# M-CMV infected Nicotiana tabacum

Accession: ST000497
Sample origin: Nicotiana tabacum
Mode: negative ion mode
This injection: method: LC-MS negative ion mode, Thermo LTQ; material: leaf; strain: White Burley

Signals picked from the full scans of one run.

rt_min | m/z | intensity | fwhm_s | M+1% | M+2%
1.22 | 160.2 | 6.6e2 | 7 | - | -
1.24 | 90.2 | 2.3e3 | 8 | - | -
1.25 | 282.3 | 9.2e2 | 4 | - | -
1.25 | 818.5 | 6.1e2 | 4 | - | -
1.26 | 380.2 | 7.1e2 | 3 | 34 | 29
1.26 | 96.3 | 3.6e3 | 13 | - | -
1.26 | 433.1 | 6.8e2 | 3 | - | -
1.26 | 383.1 | 6.8e2 | 4 | 41 | -
1.26 | 419.1 | 6.1e2 | 6 | - | -
1.27 | 503.0 | 1.5e3 | 3 | - | -
1.28 | 173.1 | 3.5e3 | 3 | - | -
1.28 | 297.1 | 2.6e3 | 3 | 26 | -
1.28 | 108.1 | 1.5e3 | 3 | - | -
1.28 | 459.1 | 1.4e3 | 2 | 28 | 16
1.28 | 373.2 | 1.1e3 | 5 | - | -
1.28 | 216.1 | 8.1e2 | 4 | - | -
1.29 | 217.1 | 4.1e3 | 2 | - | -
1.30 | 208.0 | 5.4e3 | 3 | - | -
1.30 | 314.2 | 5.8e2 | 7 | - | -
1.30 | 337.1 | 5.6e2 | 2 | - | -
1.31 | 300.1 | 9.8e2 | 3 | - | -
1.31 | 727.2 | 5.7e2 | 3 | 32 | -
1.31 | 462.2 | 5.4e2 | 4 | - | -
1.32 | 142.1 | 1.7e3 | 3 | - | -
1.32 | 285.1 | 1.6e3 | 2 | - | -
1.32 | 254.6 | 1.5e3 | 8 | - | -
1.32 | 247.1 | 1.3e3 | 2 | - | -
1.32 | 188.0 | 1.2e3 | 3 | - | -
1.32 | 353.2 | 9.0e2 | 3 | - | -
1.32 | 900.2 | 5.4e2 | 4 | - | -
1.33 | 500.2 | 5.1e3 | 2 | 27 | 9
1.33 | 361.1 | 4.8e3 | 2 | 18 | 10
1.34 | 222.1 | 1.3e3 | 2 | - | -
1.35 | 311.1 | 1.8e3 | 3 | - | -
1.35 | 385.2 | 6.5e2 | 2 | - | -
1.36 | 260.9 | 1.0e3 | 3 | - | -
1.36 | 509.3 | 8.8e2 | 4 | - | -
1.36 | 286.9 | 5.7e2 | 3 | - | -
1.37 | 525.0 | 3.5e3 | 1 | 11 | -
1.37 | 559.0 | 3.0e3 | 1 | 21 | -
1.37 | 327.0 | 2.9e3 | 3 | 20 | -
1.37 | 286.3 | 1.5e3 | 3 | - | -
1.37 | 299.1 | 1.3e3 | 3 | - | -
1.37 | 342.2 | 1.0e3 | 3 | - | -
1.37 | 303.1 | 9.4e2 | 3 | - | -
1.37 | 356.9 | 9.0e2 | 2 | - | -
1.37 | 511.2 | 8.1e2 | 2 | - | -
1.37 | 510.2 | 7.9e2 | 2 | - | -
1.37 | 360.3 | 6.4e2 | 3 | - | -
1.37 | 478.9 | 6.1e2 | 5 | - | -
1.37 | 281.1 | 5.3e3 | 3 | - | -
1.37 | 399.2 | 4.3e3 | 2 | 30 | 16
1.37 | 415.2 | 2.0e3 | 2 | - | -
1.37 | 234.2 | 1.6e3 | 2 | - | -
1.37 | 659.3 | 1.3e3 | 3 | - | -
1.37 | 643.0 | 1.2e3 | 1 | - | -
1.37 | 477.8 | 1.0e3 | 2 | - | -
1.37 | 522.3 | 6.0e2 | 2 | - | -
1.37 | 533.2 | 5.2e2 | 2 | - | -
1.38 | 250.8 | 2.9e3 | 2 | 12 | -
1.38 | 423.3 | 1.2e3 | 1 | - | -
1.38 | 265.1 | 1.1e3 | 2 | - | -
1.38 | 374.1 | 6.9e2 | 4 | - | -
1.38 | 366.5 | 6.8e2 | 2 | - | -
1.38 | 571.3 | 5.4e2 | 1 | - | -
1.39 | 344.1 | 2.5e3 | 2 | 34 | -
1.39 | 249.1 | 2.4e3 | 3 | - | -
1.39 | 294.6 | 2.4e3 | 3 | - | -
1.39 | 267.0 | 2.3e3 | 2 | - | -
1.39 | 205.0 | 2.3e3 | 3 | - | -
1.39 | 309.1 | 1.4e3 | 2 | 22 | -
1.39 | 419.2 | 1.2e3 | 3 | 29 | -
1.39 | 324.1 | 9.6e2 | 3 | - | -
1.39 | 304.1 | 9.5e2 | 3 | - | -
1.39 | 273.1 | 7.0e2 | 4 | - | -
1.39 | 263.2 | 6.0e2 | 3 | - | -
1.39 | 375.2 | 5.9e2 | 4 | - | -
1.39 | 365.2 | 5.8e2 | 4 | - | -
1.39 | 381.2 | 5.3e2 | 3 | - | -
1.40 | 192.2 | 2.1e3 | 5 | - | -
1.41 | 341.1 | 4.3e3 | 2 | - | -
1.41 | 201.0 | 2.8e3 | 2 | - | -
1.41 | 222.1 | 1.2e3 | 5 | - | -
1.41 | 294.1 | 6.4e2 | 5 | - | -
1.41 | 323.1 | 2.0e3 | 2 | - | -
1.41 | 439.2 | 9.9e2 | 2 | - | -
1.41 | 727.3 | 9.3e2 | 3 | 25 | -
1.41 | 359.2 | 9.0e2 | 2 | - | -
1.42 | 192.9 | 4.2e3 | 14 | - | -
1.42 | 437.1 | 2.1e3 | 2 | 22 | -
1.42 | 254.4 | 1.7e3 | 19 | - | -
1.42 | 235.0 | 1.6e3 | 2 | - | -
1.42 | 240.1 | 1.1e3 | 2 | - | -
1.42 | 301.9 | 1.1e3 | 2 | - | -
1.42 | 511.1 | 7.8e2 | 2 | - | -
1.43 | 96.2 | 1.6e3 | 3 | - | -
1.43 | 300.1 | 6.3e2 | 5 | - | -
1.44 | 421.1 | 3.3e3 | 2 | 22 | -
1.44 | 293.2 | 2.4e3 | 4 | - | -
1.44 | 210.1 | 1.9e3 | 2 | - | -
1.44 | 382.1 | 1.6e3 | 2 | 23 | -
1.44 | 250.3 | 1.4e3 | 5 | - | -
1.44 | 236.2 | 1.3e3 | 6 | - | -
1.44 | 140.0 | 5.9e2 | 7 | - | -
1.45 | 285.1 | 2.1e3 | 2 | - | -
1.45 | 387.0 | 8.0e2 | 2 | - | -
1.45 | 384.2 | 6.7e2 | 3 | - | -
1.45 | 265.0 | 6.5e2 | 4 | - | -
1.45 | 388.5 | 6.1e2 | 3 | - | -
1.45 | 433.2 | 1.4e3 | 2 | 28 | -
1.45 | 297.1 | 1.4e3 | 4 | - | -
1.45 | 386.0 | 1.2e3 | 1 | - | -
1.45 | 343.1 | 1.2e3 | 4 | - | -
1.45 | 665.1 | 9.9e2 | 4 | 27 | -
1.45 | 460.0 | 6.9e2 | 3 | - | -
1.47 | 250.0 | 2.1e3 | 2 | - | -
1.47 | 251.2 | 9.3e2 | 6 | - | -
1.48 | 352.9 | 2.8e3 | 2 | - | -
1.48 | 305.2 | 1.9e3 | 2 | - | -
1.48 | 516.3 | 1.0e3 | 4 | 30 | -
1.48 | 301.1 | 8.4e2 | 3 | - | -
1.48 | 278.4 | 8.3e2 | 6 | - | -
1.48 | 325.1 | 6.3e2 | 3 | - | -
1.49 | 303.2 | 5.7e2 | 5 | - | -
1.50 | 142.1 | 2.9e3 | 2 | - | -
1.50 | 293.1 | 2.1e3 | 3 | - | -
1.50 | 500.2 | 1.1e3 | 4 | - | -
1.50 | 192.8 | 3.8e3 | 42 | - | -
1.50 | 335.2 | 1.9e3 | 3 | 20 | -
1.50 | 245.0 | 1.8e3 | 3 | - | -
1.51 | 231.1 | 2.3e3 | 2 | - | -
1.51 | 257.2 | 9.9e2 | 8 | - | -
1.52 | 228.1 | 5.0e3 | 2 | - | -
1.52 | 383.2 | 7.8e2 | 2 | - | -
1.52 | 296.4 | 5.5e2 | 7 | - | -
1.52 | 423.1 | 5.4e2 | 6 | - | -
1.52 | 444.3 | 5.2e2 | 7 | - | -
1.53 | 501.2 | 5.5e3 | 2 | 21 | 13
1.53 | 90.3 | 2.9e3 | 13 | - | -
1.53 | 250.3 | 2.3e3 | 4 | - | -
1.53 | 267.1 | 1.5e3 | 2 | - | -
1.53 | 367.2 | 1.0e3 | 2 | 30 | -
1.53 | 82.5 | 8.7e2 | 8 | - | -
1.55 | 343.2 | 1.5e3 | 2 | - | -
1.55 | 229.1 | 1.3e3 | 4 | - | -
1.56 | 382.2 | 1.9e3 | 2 | - | -
1.56 | 285.2 | 1.3e3 | 3 | - | -
1.56 | 359.1 | 6.2e2 | 3 | - | -
1.56 | 447.0 | 5.7e2 | 4 | - | -
1.56 | 419.2 | 2.1e3 | 3 | - | -
1.56 | 222.2 | 2.1e3 | 9 | - | -
1.56 | 727.3 | 1.7e3 | 3 | 35 | -
1.56 | 547.2 | 6.1e2 | 3 | - | -
1.56 | 378.3 | 6.1e2 | 3 | - | -
1.57 | 430.9 | 2.3e3 | 2 | 30 | 23
1.57 | 469.0 | 8.1e2 | 4 | - | -
1.57 | 327.1 | 7.3e2 | 6 | - | -
1.57 | 238.0 | 6.3e2 | 3 | - | -
1.57 | 424.7 | 6.0e2 | 4 | - | -
1.58 | 358.0 | 7.4e2 | 3 | - | -
1.58 | 375.1 | 5.9e2 | 3 | - | -
1.58 | 381.5 | 5.2e2 | 5 | - | -
1.59 | 250.8 | 3.4e3 | 2 | 17 | -
1.59 | 331.1 | 7.9e2 | 3 | - | -
1.59 | 331.9 | 7.1e2 | 3 | - | -
1.60 | 170.0 | 5.5e3 | 2 | - | -
1.60 | 299.1 | 5.5e3 | 2 | 18 | -
1.60 | 269.0 | 4.1e3 | 2 | 26 | -
1.60 | 355.1 | 3.4e3 | 2 | 22 | -
1.60 | 206.2 | 2.7e3 | 2 | - | -
1.60 | 305.1 | 1.5e3 | 3 | - | -
1.60 | 827.1 | 1.1e3 | 3 | 28 | -
1.60 | 268.0 | 9.0e2 | 2 | - | -
1.60 | 313.0 | 8.6e2 | 2 | - | -
1.60 | 328.3 | 5.8e2 | 6 | - | -
1.60 | 175.1 | 2.9e3 | 2 | - | -
1.60 | 217.1 | 2.0e3 | 3 | - | -
1.60 | 176.1 | 1.5e3 | 3 | - | -
1.60 | 377.2 | 1.0e3 | 2 | - | -
1.60 | 323.1 | 7.7e2 | 2 | - | -
1.60 | 363.2 | 6.4e2 | 2 | - | -
1.60 | 346.1 | 6.0e2 | 5 | - | -
1.60 | 364.2 | 5.6e2 | 3 | - | -
1.60 | 488.1 | 5.4e2 | 2 | - | -
1.61 | 373.0 | 1.6e3 | 2 | - | -
1.61 | 421.2 | 8.9e2 | 3 | 36 | -
1.61 | 437.3 | 5.4e2 | 5 | - | -
1.62 | 290.1 | 1.3e3 | 2 | - | -
1.62 | 380.3 | 1.2e3 | 2 | 32 | -
1.62 | 374.1 | 6.7e2 | 2 | - | -
1.62 | 369.2 | 5.9e2 | 3 | - | -
1.63 | 666.3 | 2.0e3 | 5 | 28 | -
1.63 | 325.1 | 1.5e3 | 2 | - | -
1.63 | 379.2 | 7.8e2 | 3 | - | -
1.63 | 393.0 | 5.9e2 | 3 | - | -
1.64 | 263.1 | 2.8e3 | 2 | - | -
1.64 | 281.1 | 2.1e3 | 2 | - | -
1.64 | 368.2 | 7.3e2 | 3 | - | -
1.65 | 110.2 | 8.9e2 | 5 | - | -
1.65 | 291.1 | 7.8e2 | 3 | - | -
